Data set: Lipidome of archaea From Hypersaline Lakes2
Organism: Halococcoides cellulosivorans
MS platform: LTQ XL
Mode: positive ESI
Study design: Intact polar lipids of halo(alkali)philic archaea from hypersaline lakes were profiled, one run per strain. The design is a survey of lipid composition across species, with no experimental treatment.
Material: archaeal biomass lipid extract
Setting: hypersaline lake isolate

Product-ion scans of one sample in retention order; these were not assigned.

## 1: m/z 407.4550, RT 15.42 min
-----
x: 360.3839, ab: 999
x: 361.4015, ab: 258
x: 362.4210, ab: 33
-----

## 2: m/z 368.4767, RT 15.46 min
-----
x: 95.0933, ab: 36
x: 109.1216, ab: 32
x: 111.1498, ab: 149
x: 125.0864, ab: 97
x: 133.1343, ab: 38
x: 161.1677, ab: 39
x: 171.0788, ab: 36
x: 177.2113, ab: 31
x: 179.1182, ab: 65
x: 189.2237, ab: 62
x: 199.2310, ab: 44
x: 207.2187, ab: 34
x: 221.1779, ab: 43
x: 235.2653, ab: 45
x: 249.2900, ab: 139
x: 251.3173, ab: 48
x: 263.2315, ab: 86
x: 291.3454, ab: 57
x: 295.2093, ab: 31
x: 299.0574, ab: 56
x: 333.3723, ab: 921
x: 348.8303, ab: 50
x: 351.3287, ab: 999
-----

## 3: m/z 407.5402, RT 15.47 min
-----
x: 360.3699, ab: 999
x: 361.3875, ab: 227
x: 362.3921, ab: 36
-----

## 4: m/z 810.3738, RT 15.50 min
-----
x: 345.1347, ab: 30
x: 363.1327, ab: 43
x: 368.4421, ab: 36
x: 431.1812, ab: 97
x: 449.3005, ab: 101
x: 517.2775, ab: 116
x: 535.2472, ab: 82
x: 537.5958, ab: 57
x: 551.7292, ab: 37
x: 603.3172, ab: 105
x: 689.2139, ab: 65
x: 707.2410, ab: 261
x: 708.3282, ab: 80
x: 775.3757, ab: 161
x: 776.3657, ab: 52
x: 791.4791, ab: 32
x: 793.2400, ab: 999
x: 794.2615, ab: 266
-----

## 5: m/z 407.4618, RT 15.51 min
-----
x: 360.3602, ab: 999
x: 361.3856, ab: 261
x: 362.3735, ab: 30
-----

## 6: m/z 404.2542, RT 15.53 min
-----
x: 360.4354, ab: 999
x: 387.0920, ab: 513
x: 388.1396, ab: 108
-----

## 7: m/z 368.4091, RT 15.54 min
-----
x: 123.1579, ab: 44
x: 169.1628, ab: 75
x: 179.1583, ab: 52
x: 185.1242, ab: 114
x: 193.1823, ab: 115
x: 199.2541, ab: 57
x: 205.2556, ab: 59
x: 206.2444, ab: 95
x: 211.2289, ab: 54
x: 221.2360, ab: 217
x: 237.2962, ab: 60
x: 239.2230, ab: 63
x: 277.2505, ab: 94
x: 289.0973, ab: 61
x: 299.2162, ab: 142
x: 307.3147, ab: 58
x: 316.2311, ab: 95
x: 333.3462, ab: 999
x: 352.4141, ab: 124
-----

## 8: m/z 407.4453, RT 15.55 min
-----
x: 360.4214, ab: 999
-----

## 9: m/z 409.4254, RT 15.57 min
-----
x: 361.4433, ab: 999
x: 362.4389, ab: 155
x: 407.4340, ab: 836
-----

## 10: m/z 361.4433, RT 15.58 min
-----
x: 201.2565, ab: 451
x: 208.1075, ab: 506
x: 212.2009, ab: 999
x: 333.1733, ab: 249
x: 345.3937, ab: 807
-----

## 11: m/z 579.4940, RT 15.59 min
-----
x: 117.0678, ab: 36
x: 133.0863, ab: 450
x: 177.2104, ab: 304
x: 221.2420, ab: 179
x: 239.2532, ab: 38
x: 253.2742, ab: 45
x: 265.2369, ab: 136
x: 283.2464, ab: 72
x: 309.3005, ab: 143
x: 327.2842, ab: 999
x: 328.2780, ab: 201
x: 341.3368, ab: 382
x: 342.3824, ab: 100
x: 385.3044, ab: 693
x: 386.3139, ab: 179
x: 491.5641, ab: 247
x: 492.4893, ab: 102
x: 535.5287, ab: 209
x: 536.5025, ab: 72
x: 561.1613, ab: 69
-----

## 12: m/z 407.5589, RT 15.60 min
-----
x: 360.3239, ab: 999
x: 361.3626, ab: 242
-----

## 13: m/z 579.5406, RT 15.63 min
-----
x: 177.1346, ab: 293
x: 221.2030, ab: 250
x: 239.2037, ab: 49
x: 265.2311, ab: 108
x: 283.3076, ab: 60
x: 309.2855, ab: 136
x: 327.2716, ab: 999
x: 341.2918, ab: 386
x: 385.2910, ab: 748
x: 386.4282, ab: 96
x: 447.5395, ab: 54
x: 491.5201, ab: 203
x: 492.5062, ab: 57
x: 535.4298, ab: 204
x: 536.4913, ab: 43
x: 561.1870, ab: 44
-----

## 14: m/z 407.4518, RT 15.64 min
-----
x: 360.4075, ab: 999
x: 361.4158, ab: 267
-----

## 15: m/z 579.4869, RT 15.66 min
-----
x: 117.1391, ab: 40
x: 161.1331, ab: 33
x: 177.1755, ab: 314
x: 221.2250, ab: 153
x: 239.2878, ab: 45
x: 253.1325, ab: 39
x: 265.2655, ab: 111
x: 283.2823, ab: 73
x: 297.3357, ab: 133
x: 309.3220, ab: 113
x: 327.2789, ab: 999
x: 328.3773, ab: 99
x: 341.3240, ab: 367
x: 385.3343, ab: 747
x: 386.3964, ab: 152
x: 447.4542, ab: 52
x: 491.5525, ab: 257
x: 492.5445, ab: 49
x: 535.5173, ab: 214
x: 536.5522, ab: 37
-----

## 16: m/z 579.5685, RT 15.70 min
-----
x: 133.1490, ab: 328
x: 177.1277, ab: 316
x: 221.2081, ab: 234
x: 239.2394, ab: 46
x: 265.1736, ab: 100
x: 283.2130, ab: 57
x: 297.2747, ab: 125
x: 309.2513, ab: 122
x: 327.2661, ab: 999
x: 328.2926, ab: 100
x: 341.3020, ab: 431
x: 342.3229, ab: 61
x: 385.3004, ab: 719
x: 386.3137, ab: 127
x: 491.5346, ab: 231
x: 492.4967, ab: 76
x: 535.4987, ab: 209
x: 536.4540, ab: 38
x: 561.1463, ab: 38
-----

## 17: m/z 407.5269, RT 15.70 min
-----
x: 360.4310, ab: 999
x: 361.4424, ab: 220
-----

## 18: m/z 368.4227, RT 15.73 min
-----
x: 350.3871, ab: 999
x: 351.3529, ab: 423
x: 352.4230, ab: 48
-----

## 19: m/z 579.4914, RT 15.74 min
-----
x: 133.0778, ab: 368
x: 177.0840, ab: 264
x: 221.1131, ab: 189
x: 239.1334, ab: 43
x: 265.1320, ab: 115
x: 283.1655, ab: 44
x: 297.2603, ab: 145
x: 309.2524, ab: 125
x: 327.2414, ab: 999
x: 328.2887, ab: 134
x: 341.2592, ab: 359
x: 342.3118, ab: 67
x: 385.2626, ab: 659
x: 386.2859, ab: 128
x: 447.4661, ab: 32
x: 491.4703, ab: 265
x: 492.5650, ab: 48
x: 535.4736, ab: 172
x: 536.5617, ab: 41
x: 561.2123, ab: 33
-----

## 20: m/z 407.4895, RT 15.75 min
-----
x: 360.4243, ab: 999
x: 361.4224, ab: 230
-----

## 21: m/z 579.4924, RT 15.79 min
-----
x: 133.1449, ab: 383
x: 177.1464, ab: 285
x: 221.2264, ab: 192
x: 239.2677, ab: 65
x: 265.2202, ab: 118
x: 283.3260, ab: 56
x: 297.3243, ab: 132
x: 309.3406, ab: 94
x: 327.2969, ab: 999
x: 328.3568, ab: 113
x: 341.3558, ab: 366
x: 342.4049, ab: 63
x: 385.2717, ab: 644
x: 386.2638, ab: 134
x: 491.5984, ab: 252
x: 535.5962, ab: 205
x: 536.4814, ab: 60
x: 561.4340, ab: 33
-----

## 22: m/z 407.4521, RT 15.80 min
-----
x: 360.4267, ab: 999
x: 361.3703, ab: 265
x: 362.3994, ab: 33
-----

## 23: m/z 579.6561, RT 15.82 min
-----
x: 133.1757, ab: 358
x: 177.1798, ab: 239
x: 221.1758, ab: 226
x: 222.2412, ab: 53
x: 239.1905, ab: 63
x: 261.2276, ab: 44
x: 265.2808, ab: 88
x: 283.3040, ab: 48
x: 297.2418, ab: 78
x: 309.1940, ab: 93
x: 327.3222, ab: 999
x: 328.2782, ab: 91
x: 341.3090, ab: 376
x: 342.4029, ab: 61
x: 385.2797, ab: 787
x: 386.2566, ab: 133
x: 475.4133, ab: 86
x: 491.5089, ab: 238
x: 492.3975, ab: 88
x: 493.3327, ab: 353
x: 494.4250, ab: 125
x: 535.5162, ab: 167
x: 543.2357, ab: 52
x: 560.5683, ab: 60
x: 561.4016, ab: 186
x: 562.4281, ab: 72
x: 563.5665, ab: 48
x: 577.5945, ab: 123
-----

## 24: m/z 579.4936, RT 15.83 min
-----
x: 133.1500, ab: 402
x: 177.1036, ab: 286
x: 221.1676, ab: 205
x: 239.2081, ab: 57
x: 265.1932, ab: 102
x: 283.1503, ab: 74
x: 297.3150, ab: 145
x: 309.2662, ab: 119
x: 327.2029, ab: 999
x: 328.2475, ab: 87
x: 341.2839, ab: 389
x: 342.3820, ab: 65
x: 385.2377, ab: 591
x: 386.3959, ab: 139
x: 447.4497, ab: 40
x: 491.3913, ab: 220
x: 492.5018, ab: 79
x: 535.4412, ab: 152
x: 536.5751, ab: 64
-----

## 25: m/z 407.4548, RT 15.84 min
-----
x: 360.4246, ab: 999
-----

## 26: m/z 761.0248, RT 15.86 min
-----
x: 368.4116, ab: 119
x: 378.4058, ab: 769
x: 406.4117, ab: 999
x: 663.6505, ab: 45
x: 715.6080, ab: 32
x: 740.7022, ab: 41
x: 741.4196, ab: 58
x: 743.6383, ab: 61
x: 758.3779, ab: 33
x: 759.0030, ab: 179
-----

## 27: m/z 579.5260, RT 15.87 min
-----
x: 133.1579, ab: 353
x: 177.2183, ab: 297
x: 221.2624, ab: 230
x: 239.2574, ab: 70
x: 253.2659, ab: 34
x: 265.3095, ab: 109
x: 283.2555, ab: 59
x: 297.3322, ab: 138
x: 309.2794, ab: 122
x: 327.3031, ab: 999
x: 328.3052, ab: 131
x: 341.3629, ab: 425
x: 342.3871, ab: 66
x: 385.3626, ab: 693
x: 386.4262, ab: 134
x: 447.4126, ab: 38
x: 473.2697, ab: 30
x: 491.4580, ab: 253
x: 492.6517, ab: 87
x: 535.5613, ab: 164
x: 536.5246, ab: 59
-----

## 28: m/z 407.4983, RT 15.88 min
-----
x: 360.3740, ab: 999
x: 361.3992, ab: 234
-----

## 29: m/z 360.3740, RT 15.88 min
-----
x: 343.5063, ab: 372
x: 344.5638, ab: 999
x: 345.2460, ab: 567
-----

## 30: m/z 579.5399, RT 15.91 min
-----
x: 133.1756, ab: 420
x: 177.1547, ab: 345
x: 221.2446, ab: 200
x: 239.2111, ab: 51
x: 265.2449, ab: 112
x: 283.2685, ab: 49
x: 297.3012, ab: 143
x: 309.2415, ab: 174
x: 327.2374, ab: 999
x: 328.2832, ab: 165
x: 341.3752, ab: 417
x: 342.4145, ab: 62
x: 385.3216, ab: 741
x: 386.3588, ab: 159
x: 447.4314, ab: 38
x: 491.4180, ab: 287
x: 492.4937, ab: 85
x: 535.4265, ab: 167
x: 536.4918, ab: 62
-----
